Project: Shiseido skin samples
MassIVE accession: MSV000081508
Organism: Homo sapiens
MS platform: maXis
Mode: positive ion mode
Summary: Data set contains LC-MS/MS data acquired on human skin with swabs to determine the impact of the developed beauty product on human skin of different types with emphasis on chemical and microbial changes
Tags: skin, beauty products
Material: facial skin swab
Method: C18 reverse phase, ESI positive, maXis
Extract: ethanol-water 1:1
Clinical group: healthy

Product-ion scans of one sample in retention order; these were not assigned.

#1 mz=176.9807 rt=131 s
peak_list = [(125.984, 136), (137.987, 144), (140.957, 201), (157.964, 164), (158.970, 280), (159.011, 162), (159.031, 184), (159.970, 460), (174.984, 237), (176.983, 999)]

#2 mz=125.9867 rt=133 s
peak_list = [(89.965, 492), (90.946, 438), (99.005, 999), (106.965, 383), (107.002, 398), (108.002, 268), (120.986, 447), (121.885, 89), (125.983, 582)]

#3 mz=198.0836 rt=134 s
peak_list = [(141.046, 103), (145.050, 235), (160.968, 123), (174.983, 82), (176.069, 291), (176.173, 84), (178.986, 139), (184.959, 133), (188.133, 132), (198.085, 999)]

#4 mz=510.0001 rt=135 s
peak_list = [(120.083, 352), (375.303, 346), (392.148, 407), (396.984, 346), (417.147, 395), (433.468, 343), (454.944, 355), (486.790, 364), (498.485, 334), (507.498, 999)]

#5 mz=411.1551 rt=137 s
peak_list = [(189.044, 39), (207.052, 35), (233.070, 93), (277.095, 107), (278.100, 20), (321.120, 61), (365.148, 999), (366.153, 127), (367.150, 38)]

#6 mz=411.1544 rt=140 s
peak_list = [(189.045, 80), (233.070, 182), (234.076, 72), (251.087, 70), (277.098, 166), (282.820, 56), (321.122, 147), (365.151, 999), (366.152, 362), (409.185, 120)]

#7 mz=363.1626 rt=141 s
peak_list = [(257.014, 117), (259.152, 94), (259.871, 109), (264.917, 115), (282.853, 92), (309.889, 100), (315.875, 110), (336.883, 118), (338.911, 152), (363.161, 999)]

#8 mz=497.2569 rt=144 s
peak_list = [(187.916, 20), (389.864, 27), (411.918, 21), (433.953, 24), (451.499, 23), (458.857, 21), (459.356, 24), (486.827, 21), (489.962, 23), (497.256, 999)]

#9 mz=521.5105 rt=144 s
peak_list = [(302.924, 184), (371.118, 187), (405.182, 185), (426.842, 193), (453.939, 259), (498.490, 999), (507.503, 934), (507.990, 207), (509.001, 191), (514.789, 234)]

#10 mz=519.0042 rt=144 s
peak_list = [(166.059, 160), (408.805, 149), (419.161, 196), (451.496, 157), (454.936, 206), (457.204, 195), (498.486, 674), (507.288, 140), (507.497, 999), (516.512, 236)]

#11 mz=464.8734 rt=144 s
peak_list = [(314.851, 469), (350.899, 243), (356.806, 228), (374.821, 495), (375.824, 236), (380.317, 218), (392.828, 243), (428.848, 745), (446.860, 718), (464.871, 999)]

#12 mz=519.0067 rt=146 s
peak_list = [(247.940, 671), (380.142, 334), (389.032, 366), (395.487, 530), (441.331, 318), (454.931, 363), (465.787, 401), (470.007, 337), (498.482, 614), (507.509, 999)]

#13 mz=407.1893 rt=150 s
peak_list = [(241.940, 38), (294.827, 37), (298.836, 38), (316.853, 34), (335.102, 49), (349.178, 120), (353.867, 33), (360.881, 35), (388.893, 85), (407.188, 999)]

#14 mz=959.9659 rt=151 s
peak_list = [(562.253, 36), (656.219, 36), (698.208, 42), (731.186, 39), (801.678, 31), (805.083, 41), (848.053, 58), (901.994, 47), (957.977, 87), (959.966, 999)]

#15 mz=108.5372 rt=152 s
peak_list = [(87.006, 999), (89.963, 636)]

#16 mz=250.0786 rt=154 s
peak_list = [(107.049, 114), (115.042, 146), (151.047, 140), (173.937, 108), (186.045, 131), (193.060, 244), (232.919, 198), (237.034, 210), (239.935, 203), (250.081, 999)]

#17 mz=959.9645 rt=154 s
peak_list = [(290.946, 66), (584.906, 102), (624.543, 70), (678.986, 65), (754.159, 64), (794.089, 70), (837.522, 72), (908.791, 72), (957.967, 99), (959.961, 999)]

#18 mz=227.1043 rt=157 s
peak_list = [(145.018, 79), (161.065, 105), (164.925, 95), (165.922, 126), (173.925, 93), (186.931, 97), (205.088, 254), (209.948, 89), (209.996, 123), (227.104, 999)]

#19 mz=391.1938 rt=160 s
peak_list = [(303.851, 121), (318.864, 202), (336.893, 126), (338.868, 217), (354.897, 126), (372.888, 149), (378.899, 119), (389.178, 211), (389.245, 276), (391.195, 999)]

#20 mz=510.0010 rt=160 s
peak_list = [(229.917, 61), (292.360, 60), (321.933, 71), (410.829, 70), (434.094, 60), (438.810, 62), (498.496, 359), (498.992, 100), (507.499, 999), (507.999, 307)]

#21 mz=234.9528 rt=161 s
peak_list = [(125.986, 88), (158.927, 85), (163.027, 90), (173.932, 111), (197.797, 94), (198.928, 125), (213.003, 115), (216.939, 142), (217.942, 126), (234.951, 999)]

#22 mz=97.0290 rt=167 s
peak_list = [(78.996, 999)]

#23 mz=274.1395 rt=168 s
peak_list = [(165.036, 751), (194.945, 763), (216.940, 484), (230.149, 594), (234.952, 466), (241.182, 484), (246.909, 999), (261.923, 696), (272.171, 533), (274.138, 709)]

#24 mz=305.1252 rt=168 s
peak_list = [(151.079, 597), (183.032, 428), (207.111, 571), (208.030, 507), (221.871, 412), (249.904, 386), (277.095, 999), (282.114, 428), (290.089, 629), (298.079, 534)]

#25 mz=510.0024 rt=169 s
peak_list = [(319.932, 83), (413.944, 90), (428.041, 104), (433.941, 87), (442.497, 114), (451.505, 232), (454.936, 128), (490.800, 108), (498.491, 448), (507.496, 999)]

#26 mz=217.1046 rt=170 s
peak_list = [(173.885, 30), (174.978, 102), (182.980, 20), (188.982, 35), (198.959, 71), (200.115, 8), (200.838, 17), (209.949, 52), (217.106, 999)]

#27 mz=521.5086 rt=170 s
peak_list = [(375.778, 110), (442.488, 105), (446.864, 103), (451.495, 154), (489.472, 113), (498.498, 253), (498.987, 127), (507.498, 999), (507.993, 210), (516.496, 159)]

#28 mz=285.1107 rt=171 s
peak_list = [(133.086, 181), (137.031, 184), (146.044, 213), (156.011, 178), (199.150, 187), (234.095, 450), (247.091, 237), (253.925, 183), (254.085, 191), (285.112, 999)]

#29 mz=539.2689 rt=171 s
peak_list = [(310.056, 169), (329.896, 162), (410.837, 237), (460.495, 173), (481.261, 159), (498.494, 369), (507.496, 999), (507.994, 280), (519.001, 320), (539.262, 206)]

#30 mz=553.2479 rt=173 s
peak_list = [(293.887, 999), (347.067, 690), (380.907, 805), (382.857, 778), (383.073, 697), (448.457, 724), (460.753, 731), (495.809, 852), (508.832, 671), (525.293, 771)]
